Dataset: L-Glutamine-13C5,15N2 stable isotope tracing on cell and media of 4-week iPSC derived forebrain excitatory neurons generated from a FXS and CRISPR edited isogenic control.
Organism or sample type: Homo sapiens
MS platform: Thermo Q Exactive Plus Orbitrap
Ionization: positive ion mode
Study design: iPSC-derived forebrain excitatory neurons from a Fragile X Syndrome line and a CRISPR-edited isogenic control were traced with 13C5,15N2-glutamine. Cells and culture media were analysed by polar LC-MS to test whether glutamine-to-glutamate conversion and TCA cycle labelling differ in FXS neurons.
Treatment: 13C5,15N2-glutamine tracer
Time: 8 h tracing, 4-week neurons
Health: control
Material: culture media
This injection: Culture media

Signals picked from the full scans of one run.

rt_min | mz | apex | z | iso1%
7.71 | 133.074 | 8.5e6 | - | -
7.71 | 114.066 | 4.8e6 | - | -
7.71 | 104.107 | 4.5e6 | - | -
7.71 | 348.070 | 1.7e6 | - | -
7.74 | 133.080 | 2.8e7 | - | -
7.74 | 106.087 | 4.3e6 | - | -
7.76 | 133.074 | 9.1e6 | - | -
7.76 | 132.072 | 6.2e6 | - | -
7.76 | 132.068 | 1.3e6 | - | -
7.78 | 132.073 | 6.2e6 | - | -
7.78 | 132.081 | 5.3e6 | - | -
7.78 | 132.070 | 2.6e6 | - | -
7.78 | 154.059 | 2.1e6 | - | -
7.78 | 258.099 | 9.6e5 | - | -
7.78 | 83.061 | 8.9e5 | - | -
7.78 | 221.019 | 7.9e5 | - | -
7.81 | 90.055 | 1.6e7 | 1 | 4
7.81 | 133.074 | 1.0e7 | - | -
7.81 | 136.048 | 2.3e6 | - | -
7.81 | 79.022 | 9.0e5 | - | -
7.83 | 132.077 | 8.9e8 | 1 | 5
7.83 | 280.092 | 3.5e7 | 1 | 9
7.83 | 114.066 | 7.6e6 | 1 | 5
7.83 | 537.195 | 3.2e6 | 1 | 21
7.83 | 389.179 | 2.5e6 | 1 | 14
7.85 | 147.076 | 4.1e6 | - | -
7.85 | 263.146 | 2.6e6 | - | -
7.85 | 515.213 | 2.0e6 | 1 | 24
7.85 | 258.124 | 1.4e6 | - | -
7.85 | 258.121 | 1.2e6 | - | -
7.85 | 86.097 | 9.6e5 | - | -
7.85 | 284.106 | 9.4e5 | - | -
7.88 | 177.090 | 6.4e6 | - | -
7.88 | 104.107 | 6.3e6 | 1 | 8
7.88 | 296.066 | 4.9e6 | 1 | 10
7.88 | 362.084 | 8.1e5 | - | -
7.90 | 258.110 | 1.8e8 | 1 | 8
7.90 | 89.055 | 4.9e7 | - | -
7.90 | 135.060 | 4.0e6 | - | -
7.90 | 132.127 | 8.2e5 | - | -
7.90 | 446.159 | 7.5e5 | - | -
7.93 | 106.087 | 1.2e7 | 1 | 6
7.93 | 131.047 | 3.0e6 | - | -
7.93 | 154.080 | 1.6e6 | - | -
7.93 | 132.089 | 1.1e6 | - | -
7.93 | 343.164 | 8.5e5 | - | -
7.95 | 130.050 | 1.1e7 | - | -
7.95 | 147.076 | 9.6e6 | - | -
7.95 | 153.090 | 9.0e6 | 1 | 19
7.95 | 136.077 | 2.6e6 | - | -
7.95 | 136.058 | 1.2e6 | - | -
7.95 | 149.077 | 1.2e6 | - | -
7.95 | 132.056 | 9.1e5 | - | -
7.97 | 88.052 | 1.1e6 | - | -
7.97 | 132.050 | 8.6e5 | - | -
8.00 | 154.087 | 2.3e8 | - | -
8.00 | 136.064 | 1.9e8 | - | -
8.00 | 176.069 | 1.2e7 | - | -
8.00 | 156.077 | 9.4e6 | - | -
8.00 | 153.084 | 6.0e6 | - | -
8.00 | 148.074 | 5.7e6 | - | -
8.00 | 135.067 | 5.5e6 | 1 | 11
8.00 | 88.076 | 5.3e6 | - | -
8.00 | 110.072 | 2.9e6 | - | -
8.00 | 156.091 | 1.8e6 | - | -
8.00 | 111.092 | 1.5e6 | - | -
8.00 | 158.059 | 1.4e6 | - | -
8.00 | 138.068 | 1.3e6 | - | -
8.00 | 132.058 | 1.1e6 | - | -
8.00 | 158.046 | 9.2e5 | - | -
8.00 | 171.076 | 8.9e5 | - | -
8.02 | 89.055 | 5.1e7 | - | -
8.02 | 177.090 | 1.7e7 | 1 | 3
8.02 | 149.071 | 1.8e6 | - | -
8.02 | 131.118 | 1.4e6 | - | -
8.02 | 110.027 | 1.2e6 | - | -
8.02 | 134.057 | 1.2e6 | - | -
8.02 | 146.165 | 1.1e6 | - | -
8.07 | 162.097 | 2.2e6 | - | -
8.07 | 136.058 | 1.3e6 | - | -
8.07 | 192.043 | 9.2e5 | - | -
8.09 | 152.093 | 2.4e6 | - | -
8.09 | 148.060 | 2.1e6 | - | -
8.09 | 151.084 | 1.4e6 | - | -
8.09 | 150.087 | 1.1e6 | - | -
8.09 | 86.097 | 8.7e5 | - | -
8.09 | 381.079 | 7.9e5 | 1 | 18
8.11 | 130.050 | 1.1e7 | - | -
8.11 | 147.076 | 8.2e6 | 1 | 16
8.11 | 146.092 | 7.3e6 | 1 | 6
8.11 | 153.084 | 5.8e6 | - | -
8.11 | 365.105 | 5.8e6 | 1 | 16
8.11 | 148.073 | 5.6e6 | - | -
8.11 | 664.116 | 4.8e6 | 1 | 27
8.11 | 107.079 | 4.2e6 | - | -
8.11 | 84.045 | 2.7e6 | - | -
8.11 | 154.082 | 1.6e6 | - | -
8.14 | 146.118 | 5.8e6 | - | -
8.14 | 123.055 | 3.5e6 | - | -
8.14 | 72.081 | 2.6e6 | - | -
